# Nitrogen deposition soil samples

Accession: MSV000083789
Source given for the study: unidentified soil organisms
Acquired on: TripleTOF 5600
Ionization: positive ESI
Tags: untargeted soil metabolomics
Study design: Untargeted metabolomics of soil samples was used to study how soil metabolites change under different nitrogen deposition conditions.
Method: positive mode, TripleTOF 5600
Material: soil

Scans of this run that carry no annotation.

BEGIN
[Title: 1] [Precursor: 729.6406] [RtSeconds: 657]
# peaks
355.293,4
381.412,5
383.404,6
384.329,25
386.339,4
387.339,5
401.354,19
404.384,5
412.360,8
412.373,15
429.380,11
441.204,5
497.268,6
647.629,8
647.663,11
666.614,15
667.608,15
684.609,21
684.655,8
684.683,4
685.628,7
688.420,4
688.446,8
693.627,100
695.649,34
711.622,12
711.645,5
713.636,6
END

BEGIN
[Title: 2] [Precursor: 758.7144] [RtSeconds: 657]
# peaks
74.096,3
105.071,7
184.071,4
281.060,5
355.295,7
384.326,25
395.359,3
401.350,17
414.375,31
414.397,3
430.076,3
431.394,17
588.473,3
667.627,4
695.650,100
696.611,3
705.608,3
713.648,33
713.694,3
723.593,3
758.713,25
END

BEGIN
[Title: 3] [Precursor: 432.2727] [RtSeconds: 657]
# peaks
46.070,7
60.083,100
80.049,6
89.062,58
107.048,28
119.086,74
END

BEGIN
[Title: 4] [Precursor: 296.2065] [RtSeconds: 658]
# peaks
41.042,5
43.022,5
45.036,37
55.056,5
73.030,75
83.088,7
89.060,100
101.096,33
133.086,13
133.097,11
145.122,33
149.020,14
177.112,7
195.035,5
195.122,27
205.112,8
251.194,48
END

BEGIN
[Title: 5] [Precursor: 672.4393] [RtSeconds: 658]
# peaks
80.053,3
83.087,4
91.057,3
107.971,3
111.116,4
145.066,5
147.080,4
163.076,4
177.128,8
275.101,3
308.261,16
346.271,8
394.300,15
509.463,7
587.468,100
587.497,5
637.492,8
637.540,24
654.525,16
654.555,3
654.590,24
655.521,8
672.435,20
END

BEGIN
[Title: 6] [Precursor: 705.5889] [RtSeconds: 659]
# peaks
105.070,1
109.103,4
184.072,2
279.228,5
381.380,1
382.360,4
383.376,5
383.401,3
384.314,3
386.341,5
387.338,11
388.349,2
402.350,5
647.605,9
669.607,18
670.602,15
670.620,4
670.631,6
688.642,2
705.580,100
END

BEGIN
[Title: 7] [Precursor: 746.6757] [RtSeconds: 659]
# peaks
184.073,3
285.242,15
313.276,3
339.287,16
355.300,4
367.299,2
384.326,36
401.351,32
549.485,25
567.491,3
665.595,100
683.578,5
683.614,18
693.614,3
693.637,2
701.620,52
723.597,40
729.658,3
746.667,8
END

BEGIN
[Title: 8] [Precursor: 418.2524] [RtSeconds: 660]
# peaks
46.068,25
55.063,4
83.048,7
101.059,30
111.043,48
129.052,34
183.100,10
201.110,100
255.159,20
311.151,4
329.162,48
400.320,15
401.204,25
401.217,45
418.248,36
END

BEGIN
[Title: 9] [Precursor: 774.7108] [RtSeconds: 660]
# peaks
74.097,10
141.161,4
311.261,6
313.268,8
340.301,4
384.329,5
401.349,3
429.381,4
563.615,23
563.650,5
575.492,3
576.511,8
577.511,15
595.500,4
665.586,7
665.598,5
665.612,15
667.610,14
683.610,9
693.634,20
697.657,8
701.578,3
701.613,11
701.641,8
707.556,10
707.610,100
729.648,4
774.704,40
END

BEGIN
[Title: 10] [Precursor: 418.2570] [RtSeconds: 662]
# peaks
46.069,47
55.057,6
83.050,3
101.058,11
111.046,34
129.055,29
135.078,2
183.100,7
201.113,100
329.164,58
401.197,4
401.219,35
401.380,29
END

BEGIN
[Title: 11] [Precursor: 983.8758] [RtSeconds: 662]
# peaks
384.326,18
401.353,22
665.595,100
683.606,16
723.602,42
947.870,5
965.860,26
983.869,94
END

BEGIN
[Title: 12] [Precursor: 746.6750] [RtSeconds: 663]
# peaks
285.242,19
339.288,19
355.302,4
384.326,38
385.327,2
386.344,2
401.311,2
401.353,33
549.487,31
567.509,2
665.596,100
666.601,4
669.623,3
683.607,24
693.625,2
701.622,53
746.671,7
END

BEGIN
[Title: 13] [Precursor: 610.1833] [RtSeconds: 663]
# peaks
73.049,9
131.091,2
135.115,2
147.065,8
221.087,23
267.001,31
281.051,22
311.272,3
326.968,9
339.036,10
355.071,100
356.068,5
400.978,5
400.987,4
415.037,2
575.505,5
577.132,4
610.176,64
END

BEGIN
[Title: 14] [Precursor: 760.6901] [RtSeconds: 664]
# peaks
355.295,4
384.323,47
401.354,34
665.594,100
666.598,3
683.608,20
701.622,49
702.610,2
END

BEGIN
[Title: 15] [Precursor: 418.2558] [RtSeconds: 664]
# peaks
46.068,31
55.059,17
83.051,14
101.057,21
105.072,3
111.043,75
121.060,17
129.054,35
134.075,2
147.074,9
149.029,7
175.161,5
183.100,58
201.113,100
311.147,17
329.152,7
401.213,76
END

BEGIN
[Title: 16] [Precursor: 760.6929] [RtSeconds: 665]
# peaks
184.073,3
355.302,3
367.295,3
384.325,33
401.353,31
665.596,100
666.600,2
683.606,25
697.656,2
701.618,46
760.685,11
END

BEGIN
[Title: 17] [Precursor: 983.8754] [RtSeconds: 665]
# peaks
355.301,2
384.329,17
401.351,24
665.595,90
666.621,2
683.599,14
947.847,9
965.867,20
983.871,100
END

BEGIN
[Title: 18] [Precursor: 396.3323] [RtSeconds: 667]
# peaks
43.023,8
45.038,30
85.105,24
89.061,15
101.060,45
133.088,15
379.302,100
END

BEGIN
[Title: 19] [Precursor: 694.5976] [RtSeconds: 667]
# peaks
95.086,2
100.113,8
203.184,7
257.184,4
264.265,4
274.216,8
277.209,4
381.377,24
382.383,5
412.440,19
424.361,5
509.290,8
621.408,9
649.651,21
658.570,21
659.593,12
676.575,72
676.681,100
677.574,9
694.597,82
END

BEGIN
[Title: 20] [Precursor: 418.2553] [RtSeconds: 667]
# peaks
46.068,53
55.057,4
83.052,12
101.059,23
105.072,16
111.044,64
129.056,56
135.081,9
183.103,14
201.113,100
255.156,16
329.160,46
401.217,81
401.238,10
END

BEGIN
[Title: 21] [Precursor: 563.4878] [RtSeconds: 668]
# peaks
95.085,3
133.103,9
155.071,22
156.077,13
173.085,30
276.233,66
277.268,13
318.283,55
360.310,20
360.328,100
546.265,69
563.486,9
END

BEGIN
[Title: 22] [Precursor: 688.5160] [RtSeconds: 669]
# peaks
89.057,3
123.116,5
151.146,2
164.092,30
357.290,2
385.325,4
385.341,4
386.340,15
387.335,9
387.357,11
388.339,4
388.360,13
403.366,11
404.385,2
405.378,26
547.480,9
603.518,7
652.594,2
668.596,15
670.587,17
670.625,72
671.632,51
688.517,100
END

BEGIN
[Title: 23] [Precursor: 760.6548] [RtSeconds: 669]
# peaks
184.074,2
299.261,2
355.298,2
384.326,35
401.352,28
563.498,9
665.597,100
683.611,17
701.616,56
702.635,2
END

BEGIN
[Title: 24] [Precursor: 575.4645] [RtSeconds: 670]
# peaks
80.050,6
83.086,2
95.087,2
575.473,100
END

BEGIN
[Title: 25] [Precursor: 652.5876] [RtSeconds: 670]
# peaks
83.088,4
121.066,2
123.079,2
123.113,2
151.146,7
260.239,3
261.221,15
278.243,15
296.260,2
435.328,6
440.363,4
634.571,41
634.597,32
634.642,11
652.580,100
END

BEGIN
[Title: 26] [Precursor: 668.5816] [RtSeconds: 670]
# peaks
97.097,3
100.113,2
105.070,7
109.098,5
111.112,3
355.310,3
383.375,3
383.392,3
384.316,3
386.334,14
386.352,3
386.367,5
387.346,3
401.353,3
512.424,6
632.616,2
633.590,12
650.576,100
650.647,2
651.576,5
668.588,65
END

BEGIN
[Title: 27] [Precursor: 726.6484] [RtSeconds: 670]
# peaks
100.112,5
236.148,5
281.235,2
364.357,8
364.374,4
381.384,31
474.374,6
488.394,6
627.636,5
645.592,4
645.629,100
663.637,21
663.669,4
667.661,11
681.646,75
685.427,6
END

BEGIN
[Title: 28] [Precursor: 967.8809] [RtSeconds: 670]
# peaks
364.350,5
381.382,29
384.312,5
384.334,45
401.350,24
620.489,10
645.613,5
645.647,44
648.646,3
665.599,73
665.629,10
666.620,31
667.598,40
667.638,7
726.629,29
949.829,8
949.879,25
967.869,100
END

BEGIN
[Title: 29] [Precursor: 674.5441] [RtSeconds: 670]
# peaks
105.070,5
340.284,4
355.301,4
358.310,39
375.334,17
384.325,23
401.351,21
489.402,3
639.581,100
656.553,4
657.592,31
END

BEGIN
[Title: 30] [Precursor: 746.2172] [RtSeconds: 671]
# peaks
355.300,4
384.325,39
401.352,34
665.597,100
668.616,2
669.604,2
683.607,24
701.616,63
729.655,2
END

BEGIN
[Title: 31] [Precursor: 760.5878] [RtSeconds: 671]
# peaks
184.073,9
299.255,2
339.290,2
355.300,4
384.326,37
401.351,32
563.502,5
665.596,100
683.604,23
701.617,55
760.577,9
END

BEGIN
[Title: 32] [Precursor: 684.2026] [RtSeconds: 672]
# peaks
73.048,8
147.065,9
207.033,9
221.085,20
223.063,2
266.999,12
281.052,13
295.104,3
324.989,4
341.017,72
342.021,2
355.070,38
359.026,2
385.332,2
400.984,9
415.041,2
429.089,77
430.086,2
474.999,2
489.059,3
648.652,3
666.587,4
666.607,2
667.619,2
684.203,100
END

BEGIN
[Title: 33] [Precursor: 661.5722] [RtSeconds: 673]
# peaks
117.094,2
136.063,8
230.219,3
323.255,5
339.303,2
626.536,2
644.537,1
661.567,100
END

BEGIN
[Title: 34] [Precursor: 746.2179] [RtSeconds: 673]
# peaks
355.304,5
367.303,2
384.325,39
401.352,33
665.598,100
669.618,2
683.609,26
701.616,57
END

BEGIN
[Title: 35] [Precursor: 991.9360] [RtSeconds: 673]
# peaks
159.118,1
290.266,2
381.378,7
384.332,15
401.364,5
645.622,29
663.613,2
663.646,6
665.556,3
665.591,9
665.611,1
673.653,26
673.701,1
691.646,3
691.674,2
691.704,2
973.898,8
973.942,4
991.929,100
END

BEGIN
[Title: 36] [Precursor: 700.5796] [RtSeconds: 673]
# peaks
131.087,2
185.128,3
241.218,3
269.257,6
297.281,5
355.301,9
367.294,2
384.327,43
385.328,4
386.340,2
399.347,5
401.351,35
455.336,2
664.597,3
664.635,7
665.595,100
682.616,4
683.596,16
683.633,7
END

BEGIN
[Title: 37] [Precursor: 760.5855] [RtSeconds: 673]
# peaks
184.074,12
355.300,3
367.297,2
384.327,35
401.354,29
665.597,100
665.648,4
683.604,20
701.614,53
760.584,22
END

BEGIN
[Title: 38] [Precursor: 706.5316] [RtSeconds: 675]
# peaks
71.089,4
184.076,3
299.252,31
358.300,2
358.321,6
509.484,100
527.501,12
527.534,2
551.495,49
653.571,11
689.289,11
706.525,46
END

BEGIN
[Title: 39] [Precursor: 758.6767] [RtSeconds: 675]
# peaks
74.098,51
276.269,30
277.275,19
326.298,39
355.299,23
384.320,55
384.338,23
386.335,24
399.335,13
401.341,51
414.375,30
560.548,31
578.544,36
578.560,32
603.515,14
603.529,18
626.583,21
663.586,17
665.573,51
667.627,53
685.625,17
695.649,100
713.649,57
716.615,13
723.672,13
740.580,52
740.612,47
758.680,29
END

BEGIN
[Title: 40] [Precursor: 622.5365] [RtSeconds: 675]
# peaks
83.094,4
95.082,26
114.054,9
147.120,16
318.273,8
323.257,63
325.274,47
337.273,56
354.266,17
360.324,100
586.465,43
587.500,42
587.532,53
604.561,32
605.521,32
605.549,81
605.574,32
END

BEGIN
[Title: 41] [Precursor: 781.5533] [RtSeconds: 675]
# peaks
390.231,3
646.607,17
646.635,24
682.641,22
723.605,100
763.562,5
781.544,24
END

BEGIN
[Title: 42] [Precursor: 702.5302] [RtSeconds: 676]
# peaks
105.069,3
355.298,4
356.303,3
367.300,2
384.325,32
385.330,31
386.341,23
401.353,20
402.353,21
403.368,9
639.577,4
666.600,100
667.612,54
684.612,21
685.621,18
702.528,3
END

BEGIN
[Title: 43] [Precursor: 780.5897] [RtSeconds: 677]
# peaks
100.114,1
181.093,1
364.351,3
381.383,7
390.225,3
399.399,2
591.498,2
591.539,2
603.534,6
625.516,12
645.589,2
645.628,48
663.638,17
663.662,5
681.605,5
681.650,36
723.466,3
723.483,2
762.669,11
763.590,2
780.581,100
END

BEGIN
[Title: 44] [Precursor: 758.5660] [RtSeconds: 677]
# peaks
74.098,18
147.060,5
278.282,6
326.320,4
341.019,5
384.319,5
384.333,12
401.349,16
412.353,4
414.378,11
429.378,4
430.072,4
560.516,5
560.542,11
578.538,7
603.535,100
663.584,6
665.594,23
667.604,32
685.613,15
695.632,28
699.624,8
713.667,19
723.590,4
723.621,12
723.688,4
740.566,10
740.610,26
END

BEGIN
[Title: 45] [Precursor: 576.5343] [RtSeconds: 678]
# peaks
67.059,4
89.060,8
105.068,4
121.098,10
135.119,3
150.126,3
151.112,3
195.124,18
217.184,6
273.258,29
286.279,17
290.279,100
352.257,4
558.527,59
560.510,16
576.526,60
END

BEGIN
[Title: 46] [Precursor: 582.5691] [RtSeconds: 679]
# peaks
123.115,2
264.268,8
266.282,2
278.278,5
282.284,4
324.323,3
518.529,7
534.514,3
536.537,2
536.547,6
546.523,12
564.528,100
565.521,3
582.562,13
END

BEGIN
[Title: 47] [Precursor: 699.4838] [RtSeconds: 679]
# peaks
105.070,6
187.148,7
215.179,4
245.223,4
282.280,4
358.315,6
365.286,3
382.309,23
382.322,3
384.326,32
389.412,6
399.308,5
399.344,30
400.353,16
401.335,3
401.352,12
452.415,9
452.448,34
470.451,22
620.476,17
663.540,6
663.580,100
663.630,15
663.647,4
664.580,13
681.567,32
681.607,40
681.637,6
END

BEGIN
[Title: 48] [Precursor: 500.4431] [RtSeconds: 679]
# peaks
81.066,33
137.130,32
149.136,11
163.153,12
483.356,100
END

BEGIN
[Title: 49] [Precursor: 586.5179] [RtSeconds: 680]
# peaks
83.089,1
89.061,3
105.068,1
109.098,1
121.062,3
125.094,2
133.090,7
163.073,1
177.110,3
239.255,2
262.217,4
295.274,1
300.261,1
551.491,4
568.540,12
568.576,16
569.420,1
569.444,2
586.516,100
END

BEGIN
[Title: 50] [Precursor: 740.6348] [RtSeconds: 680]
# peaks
100.114,4
290.280,4
364.356,6
381.385,33
488.391,5
560.545,4
627.636,6
645.627,100
663.644,26
681.608,3
681.650,77
682.662,3
722.578,7
END

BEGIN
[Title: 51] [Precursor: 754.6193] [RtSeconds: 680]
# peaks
74.098,10
100.114,4
150.136,3
203.182,5
311.225,6
364.275,3
364.338,5
364.360,5
381.386,49
397.382,7
455.401,5
645.612,38
645.633,100
647.639,2
663.617,3
663.641,14
663.673,7
681.603,9
681.654,91
681.708,4
695.496,7
697.471,5
709.680,11
718.545,2
719.579,2
736.618,2
740.559,9
740.618,7
END
